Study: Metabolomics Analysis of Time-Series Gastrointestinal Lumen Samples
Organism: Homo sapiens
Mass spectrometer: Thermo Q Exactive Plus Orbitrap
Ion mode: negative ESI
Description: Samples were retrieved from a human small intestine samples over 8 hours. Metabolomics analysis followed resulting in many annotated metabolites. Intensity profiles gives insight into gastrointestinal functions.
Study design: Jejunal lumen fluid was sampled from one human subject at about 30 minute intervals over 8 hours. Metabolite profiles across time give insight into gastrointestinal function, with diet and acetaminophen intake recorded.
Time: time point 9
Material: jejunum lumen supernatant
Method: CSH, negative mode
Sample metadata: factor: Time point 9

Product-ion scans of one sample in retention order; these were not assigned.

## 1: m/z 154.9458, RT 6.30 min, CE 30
large, > 20 %:
154.946
small, ≤ 20 %:
72.991 97.992 79.895

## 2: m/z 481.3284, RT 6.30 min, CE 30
large, > 20 %:
330.096 298.185 100.394 139.974

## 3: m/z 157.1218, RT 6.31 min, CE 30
large, > 20 %:
157.122 113.925
small, ≤ 20 %:
98.937 93.052 113.096 75.007 114.932

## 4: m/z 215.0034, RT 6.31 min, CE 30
large, > 20 %:
154.946 149.115
small, ≤ 20 %:
172.956 147.099 196.994 93.052 143.999

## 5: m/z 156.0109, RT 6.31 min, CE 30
large, > 20 %:
156.011 92.049
small, ≤ 20 %:
79.980 78.972

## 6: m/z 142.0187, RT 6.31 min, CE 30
large, > 20 %:
112.141 86.034 85.024 86.866 74.952

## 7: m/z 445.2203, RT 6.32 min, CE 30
large, > 20 %:
331.266 313.256 356.367 106.950

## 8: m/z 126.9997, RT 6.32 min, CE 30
large, > 20 %:
79.779

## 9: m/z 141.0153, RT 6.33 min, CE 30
large, > 20 %:
89.414

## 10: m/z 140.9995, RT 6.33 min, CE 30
large, > 20 %:
92.036 83.821

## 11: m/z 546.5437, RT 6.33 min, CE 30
large, > 20 %:
264.288
small, ≤ 20 %:
281.248

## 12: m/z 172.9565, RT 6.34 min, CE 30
large, > 20 %:
154.946
small, ≤ 20 %:
172.956

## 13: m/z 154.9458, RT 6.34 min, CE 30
large, > 20 %:
154.946
small, ≤ 20 %:
72.991 76.322

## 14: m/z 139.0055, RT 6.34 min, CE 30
large, > 20 %:
96.958 139.006
small, ≤ 20 %:
117.433 85.033

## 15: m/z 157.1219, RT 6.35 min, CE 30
large, > 20 %:
157.122 113.925
small, ≤ 20 %:
98.938 93.052 75.007

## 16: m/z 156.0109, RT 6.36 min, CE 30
large, > 20 %:
156.011 92.049

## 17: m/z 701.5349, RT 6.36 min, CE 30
large, > 20 %:
304.217 322.940 526.811 604.309 351.030

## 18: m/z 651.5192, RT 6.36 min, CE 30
large, > 20 %:
477.566 97.684 615.152 95.306 303.732 76.141

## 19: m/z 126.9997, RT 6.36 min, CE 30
large, > 20 %:
113.297 98.078 98.450 78.893 96.249

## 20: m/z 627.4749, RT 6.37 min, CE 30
large, > 20 %:
203.094 597.773 290.820 493.463 148.050 377.199 397.094 305.007 557.567 71.961

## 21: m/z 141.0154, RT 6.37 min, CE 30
large, > 20 %:
106.688 76.880

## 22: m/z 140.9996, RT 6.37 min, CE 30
large, > 20 %:
110.046 101.179 136.264

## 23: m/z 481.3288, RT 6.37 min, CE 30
large, > 20 %:
391.232 203.095 412.650 461.206

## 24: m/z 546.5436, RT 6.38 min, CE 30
large, > 20 %:
264.288
small, ≤ 20 %:
281.248

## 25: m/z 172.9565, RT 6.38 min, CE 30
large, > 20 %:
154.946 172.956

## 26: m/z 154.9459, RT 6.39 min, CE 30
large, > 20 %:
154.946
small, ≤ 20 %:
72.991 93.292 85.696 96.105 77.530

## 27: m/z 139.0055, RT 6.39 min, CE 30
large, > 20 %:
96.959 139.006
small, ≤ 20 %:
134.088

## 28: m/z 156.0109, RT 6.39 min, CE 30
large, > 20 %:
156.011 92.049
small, ≤ 20 %:
79.980

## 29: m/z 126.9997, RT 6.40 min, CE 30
large, > 20 %:
126.903

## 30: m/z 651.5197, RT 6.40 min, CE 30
large, > 20 %:
73.747 92.530 286.475 612.930 166.033

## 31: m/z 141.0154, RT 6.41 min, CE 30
large, > 20 %:
92.070 78.009

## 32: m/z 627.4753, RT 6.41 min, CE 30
large, > 20 %:
469.153 98.028 76.784 223.730 90.178 118.442

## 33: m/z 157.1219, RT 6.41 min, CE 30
large, > 20 %:
157.122 113.925
small, ≤ 20 %:
98.938 93.052 75.007 96.975

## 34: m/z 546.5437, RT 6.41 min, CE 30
large, > 20 %:
264.288
small, ≤ 20 %:
281.248

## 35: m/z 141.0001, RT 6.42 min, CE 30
large, > 20 %:
84.876 102.811 71.859 77.256 88.974 82.567 86.280 132.868

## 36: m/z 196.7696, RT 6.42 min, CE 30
large, > 20 %:
154.946 109.996 94.795

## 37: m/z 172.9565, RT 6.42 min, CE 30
large, > 20 %:
154.946 172.956

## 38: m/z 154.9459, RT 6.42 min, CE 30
large, > 20 %:
154.946
small, ≤ 20 %:
72.991 92.240

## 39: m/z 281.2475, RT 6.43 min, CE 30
large, > 20 %:
281.247
small, ≤ 20 %:
116.971

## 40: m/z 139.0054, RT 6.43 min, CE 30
large, > 20 %:
96.958 139.006
small, ≤ 20 %:
74.949 80.395 72.527 92.213

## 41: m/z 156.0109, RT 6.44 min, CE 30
large, > 20 %:
156.011 92.049
small, ≤ 20 %:
78.972 79.980

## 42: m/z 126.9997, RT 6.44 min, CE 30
large, > 20 %:
106.329

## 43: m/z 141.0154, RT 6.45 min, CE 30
large, > 20 %:
136.486 84.034

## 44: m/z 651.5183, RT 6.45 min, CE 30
large, > 20 %:
201.252 86.375 124.268 106.304 96.569

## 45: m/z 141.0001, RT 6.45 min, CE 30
large, > 20 %:
137.527 79.119

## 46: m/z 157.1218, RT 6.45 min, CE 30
large, > 20 %:
157.122 113.925
small, ≤ 20 %:
75.007 98.938 92.049 89.023 93.053

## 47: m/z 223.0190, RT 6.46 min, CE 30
large, > 20 %:
141.015
small, ≤ 20 %:
108.130

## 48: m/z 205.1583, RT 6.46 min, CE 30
large, > 20 %:
205.159
small, ≤ 20 %:
99.746 186.376 142.629 77.041

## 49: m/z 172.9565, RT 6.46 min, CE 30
large, > 20 %:
154.946 172.957

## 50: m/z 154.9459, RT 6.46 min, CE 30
large, > 20 %:
154.946
small, ≤ 20 %:
72.991 91.696 136.741

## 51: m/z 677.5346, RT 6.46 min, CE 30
large, > 20 %:
203.094 642.154 509.592 295.027 434.489 159.082 145.837

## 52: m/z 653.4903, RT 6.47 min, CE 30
large, > 20 %:
173.376 138.124 80.988

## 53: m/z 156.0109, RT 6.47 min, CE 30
large, > 20 %:
156.011 92.049
small, ≤ 20 %:
79.980

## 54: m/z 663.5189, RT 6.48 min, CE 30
large, > 20 %:
103.307 172.984 104.686 473.198 92.806 91.423 103.203 125.531 102.176

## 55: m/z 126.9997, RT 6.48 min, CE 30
large, > 20 %:
116.141 115.851 125.337

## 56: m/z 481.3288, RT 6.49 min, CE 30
large, > 20 %:
75.965 127.156 75.766

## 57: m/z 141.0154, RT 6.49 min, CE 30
large, > 20 %:
88.616 81.738 96.108 83.653 79.509

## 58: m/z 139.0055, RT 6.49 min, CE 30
large, > 20 %:
96.958 139.006

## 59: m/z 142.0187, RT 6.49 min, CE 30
large, > 20 %:
101.784 139.433 78.498 77.213

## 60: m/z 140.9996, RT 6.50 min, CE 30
large, > 20 %:
110.744 124.051 133.742 71.313 80.649

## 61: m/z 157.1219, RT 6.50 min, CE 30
large, > 20 %:
157.122 113.925
small, ≤ 20 %:
98.938 93.052 96.975 113.096

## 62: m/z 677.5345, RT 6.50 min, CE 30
large, > 20 %:
390.475 339.388 202.916 113.878

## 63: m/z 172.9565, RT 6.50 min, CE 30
large, > 20 %:
154.946 172.956

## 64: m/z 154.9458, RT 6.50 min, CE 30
large, > 20 %:
154.946
small, ≤ 20 %:
72.991 141.504 110.152

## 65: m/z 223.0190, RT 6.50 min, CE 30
large, > 20 %:
141.015
small, ≤ 20 %:
203.092 80.024 208.170

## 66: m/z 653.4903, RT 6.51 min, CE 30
large, > 20 %:
304.207 317.333 425.290 112.979 328.159

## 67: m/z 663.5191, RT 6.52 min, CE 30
large, > 20 %:
203.903 523.672 628.841

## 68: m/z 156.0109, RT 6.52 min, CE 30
large, > 20 %:
156.011 92.049
small, ≤ 20 %:
78.972 79.980

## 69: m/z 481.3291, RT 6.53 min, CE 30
large, > 20 %:
203.103 391.233 467.876 443.370 321.261

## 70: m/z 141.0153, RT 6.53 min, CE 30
large, > 20 %:
98.954 86.287

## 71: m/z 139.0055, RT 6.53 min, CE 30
large, > 20 %:
96.959 139.006
small, ≤ 20 %:
76.866 71.817

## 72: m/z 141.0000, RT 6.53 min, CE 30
large, > 20 %:
98.954 128.970 130.954

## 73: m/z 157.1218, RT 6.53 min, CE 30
large, > 20 %:
157.122 113.925
small, ≤ 20 %:
98.938 93.052 75.007 96.975 113.096 139.076 89.023

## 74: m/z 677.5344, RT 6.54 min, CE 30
large, > 20 %:
528.562 366.314 104.802 100.569
